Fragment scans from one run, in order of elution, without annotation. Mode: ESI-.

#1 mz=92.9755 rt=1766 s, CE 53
52.0291, 87
65.0143, 94
70.9969, 100

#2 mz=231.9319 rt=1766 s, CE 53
58.7531, 73
61.9884, 100
63.2184, 62
77.6465, 75
77.8610, 71
83.5078, 71
110.0467, 80
134.9147, 78
141.3576, 83
153.7122, 87
185.4850, 90

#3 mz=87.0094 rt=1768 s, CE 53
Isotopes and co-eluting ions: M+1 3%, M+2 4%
56.5662, 68
68.8488, 57
74.8729, 56
75.7056, 58
78.1225, 57
87.0092, 100

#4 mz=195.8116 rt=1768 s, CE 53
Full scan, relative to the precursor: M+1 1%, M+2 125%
69.0017, 8
79.9434, 8
160.8434, 100
195.8116, 23

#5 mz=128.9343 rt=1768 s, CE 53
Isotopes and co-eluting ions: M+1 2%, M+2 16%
70.0065, 85
70.5564, 82
84.8645, 98
89.1999, 98
89.2243, 100
110.2999, 98

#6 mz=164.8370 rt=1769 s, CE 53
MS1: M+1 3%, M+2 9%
80.0574, 39
91.9748, 60
127.8866, 39
164.8370, 100

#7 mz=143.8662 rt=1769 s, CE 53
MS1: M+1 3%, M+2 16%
57.3561, 89
72.4159, 94
94.0605, 97
102.2159, 94
104.4835, 100

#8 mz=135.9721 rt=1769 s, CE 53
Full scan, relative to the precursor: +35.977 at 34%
60.4082, 85
69.6138, 89
69.7620, 100
106.3165, 89

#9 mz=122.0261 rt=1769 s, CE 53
53.6753, 12
57.7930, 13
61.9883, 100
93.9548, 13

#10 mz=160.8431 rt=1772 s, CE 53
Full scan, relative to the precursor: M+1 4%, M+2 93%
50.2961, 11
57.4367, 10
57.4618, 11
57.8803, 13
82.3640, 13
87.1567, 13
160.8431, 100

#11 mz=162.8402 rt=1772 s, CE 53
57.8953, 12
78.9462, 12
106.9608, 15
162.8402, 100

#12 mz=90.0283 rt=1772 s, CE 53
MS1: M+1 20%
59.6912, 18
65.8354, 18
85.1188, 19
90.0286, 100

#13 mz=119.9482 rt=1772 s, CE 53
52.1480, 4
61.9883, 100
73.3567, 4
82.6515, 4
114.2296, 5

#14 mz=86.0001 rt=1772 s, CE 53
50.0370, 24
53.9718, 28
56.9982, 25
86.0002, 100

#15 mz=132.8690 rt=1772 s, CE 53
51.4632, 19
53.3655, 23
54.3745, 26
80.4640, 25
99.7569, 25
132.8691, 100

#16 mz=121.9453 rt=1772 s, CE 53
50.3522, 16
51.1006, 17
61.9882, 100
82.7651, 17
83.4630, 18
96.4432, 20
101.5925, 20

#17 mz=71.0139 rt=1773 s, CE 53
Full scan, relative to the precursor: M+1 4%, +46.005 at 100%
54.1214, 100

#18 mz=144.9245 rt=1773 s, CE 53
98.3679, 99
107.9663, 100
121.5533, 90
129.3416, 87
133.6277, 92

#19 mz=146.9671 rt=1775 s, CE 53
55.0495, 3
61.9882, 100
97.0035, 5
117.1170, 4
118.9741, 4

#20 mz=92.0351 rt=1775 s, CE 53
53.9014, 28
56.1608, 25
62.1661, 24
76.2819, 25
82.6252, 28
92.0352, 100

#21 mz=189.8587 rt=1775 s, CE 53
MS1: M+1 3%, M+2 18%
57.3814, 26
61.9882, 100
65.3551, 25
72.3850, 26
85.2334, 26
86.7575, 27
96.6595, 27
127.6809, 30
143.8665, 53
151.8796, 28

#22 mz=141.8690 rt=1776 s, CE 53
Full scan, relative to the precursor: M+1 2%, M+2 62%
51.9324, 99
64.0729, 86
70.2169, 92
99.5651, 100

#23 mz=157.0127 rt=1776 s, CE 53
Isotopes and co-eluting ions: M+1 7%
67.0757, 42
68.9158, 50
89.0248, 100
146.9296, 58

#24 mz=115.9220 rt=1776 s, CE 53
50.7488, 80
59.3949, 78
67.2591, 100
86.3407, 88
105.6750, 92
110.6238, 91

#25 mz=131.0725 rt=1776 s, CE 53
50.0994, 66
52.8255, 78
55.1959, 94
63.4132, 78
79.3629, 100
82.2980, 81
94.2141, 95
109.4027, 83

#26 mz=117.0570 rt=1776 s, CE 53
53.0655, 14
56.1276, 17
79.5180, 17
96.3697, 16
99.9268, 100

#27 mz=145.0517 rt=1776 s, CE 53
50.9575, 92
60.9334, 95
69.8942, 98
71.9560, 100
84.0483, 96
143.1183, 92

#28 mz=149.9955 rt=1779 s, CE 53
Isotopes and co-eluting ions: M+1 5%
55.5942, 41
67.0982, 45
88.5308, 47
91.9741, 64
98.7355, 49
115.4665, 53
115.6324, 49
149.9955, 100

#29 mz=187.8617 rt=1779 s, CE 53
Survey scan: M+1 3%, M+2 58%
50.0201, 19
61.9883, 100
129.9954, 23
141.8696, 84
159.8800, 44

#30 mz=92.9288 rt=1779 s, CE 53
71.8180, 58
92.9291, 100

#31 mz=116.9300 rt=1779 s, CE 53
65.7792, 18
66.2553, 18
67.5560, 20
99.9270, 100
116.9299, 74

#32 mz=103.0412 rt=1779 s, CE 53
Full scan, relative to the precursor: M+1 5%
51.6243, 60
69.5784, 81
79.5438, 78
89.8006, 70
92.5355, 78
99.3469, 69
103.0413, 100

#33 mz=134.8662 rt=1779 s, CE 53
84.9657, 29
99.9266, 39
134.8667, 100

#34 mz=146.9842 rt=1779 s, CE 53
58.5766, 2
61.9882, 100
69.5503, 2
89.0246, 2
125.2187, 3

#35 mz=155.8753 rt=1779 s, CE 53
51.9889, 50
57.9756, 100
114.9761, 59
135.0580, 64

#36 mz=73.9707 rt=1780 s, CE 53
50.5371, 80
54.4901, 77
55.0934, 73
56.0368, 78
57.5231, 71
57.6492, 71
57.8619, 70
59.6435, 73
59.7175, 80
59.7243, 74
60.0922, 73
61.4585, 73
63.1528, 82
63.7403, 84
63.9297, 81
66.3937, 100
69.2990, 76
70.0181, 68
71.6257, 77
72.3452, 71

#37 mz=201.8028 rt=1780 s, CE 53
60.0275, 73
118.9126, 83
127.0356, 100
138.1727, 79
141.9979, 87
159.7995, 83
164.8355, 95
184.9225, 90

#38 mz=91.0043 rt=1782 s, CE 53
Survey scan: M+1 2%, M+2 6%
74.1268, 100
75.7520, 81
78.3844, 89
78.7596, 83
79.9700, 96
84.0008, 82
86.9009, 86

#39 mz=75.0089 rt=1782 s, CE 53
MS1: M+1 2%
63.0466, 20
75.0090, 100

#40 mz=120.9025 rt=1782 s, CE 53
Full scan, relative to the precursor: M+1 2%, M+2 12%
51.2702, 82
98.4693, 95
113.7078, 100

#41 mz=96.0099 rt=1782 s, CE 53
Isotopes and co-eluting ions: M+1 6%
58.0470, 60
60.9672, 60
62.9763, 57
68.0141, 100

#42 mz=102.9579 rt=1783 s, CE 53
53.2733, 65
57.0343, 75
59.0137, 88
67.3923, 100
67.7039, 78

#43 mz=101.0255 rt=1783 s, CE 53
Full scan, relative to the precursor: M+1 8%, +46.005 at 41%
69.4926, 99
73.8066, 100

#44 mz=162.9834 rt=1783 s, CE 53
58.2573, 89
63.3754, 72
75.8191, 83
98.9877, 81
103.1167, 77
113.6070, 86
127.4198, 100
138.7533, 79

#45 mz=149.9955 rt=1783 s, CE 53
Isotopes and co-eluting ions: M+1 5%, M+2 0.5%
51.6039, 78
53.7504, 77
58.7852, 89
62.9312, 83
73.4637, 89
84.4989, 98
88.8789, 82
89.0158, 83
104.2512, 92
107.8041, 100

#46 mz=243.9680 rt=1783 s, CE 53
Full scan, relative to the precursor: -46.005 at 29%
61.9884, 32
99.9266, 100
191.8096, 45
227.9969, 55

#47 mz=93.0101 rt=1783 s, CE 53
53.2973, 88
54.5420, 77
58.2036, 80
68.1609, 94
69.1200, 93
70.0592, 100
75.8966, 81

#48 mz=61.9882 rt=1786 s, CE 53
61.9883, 100

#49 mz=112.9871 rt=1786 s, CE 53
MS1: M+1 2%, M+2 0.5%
59.3652, 9
66.3172, 10
68.9957, 100
76.8351, 10
77.3482, 9
77.9825, 9
78.6403, 11
83.9024, 9
86.6014, 9
97.4081, 10

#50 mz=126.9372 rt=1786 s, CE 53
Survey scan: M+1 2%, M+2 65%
50.5630, 15
68.4235, 23
82.9465, 100
88.3601, 18
90.1375, 20

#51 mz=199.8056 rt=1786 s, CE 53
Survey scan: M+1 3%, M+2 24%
60.3937, 35
69.5411, 37
110.1158, 36
119.6800, 40
162.8400, 90
164.8370, 100
186.5214, 41

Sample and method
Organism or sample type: Rattus norvegicus
MS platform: Thermo Q Exactive Orbitrap
Treatment: fluoxetine
Time: 3 weeks treatment
Dose: 15 mg/kg/day
Material: serum
Health: control (group housed)
Sample: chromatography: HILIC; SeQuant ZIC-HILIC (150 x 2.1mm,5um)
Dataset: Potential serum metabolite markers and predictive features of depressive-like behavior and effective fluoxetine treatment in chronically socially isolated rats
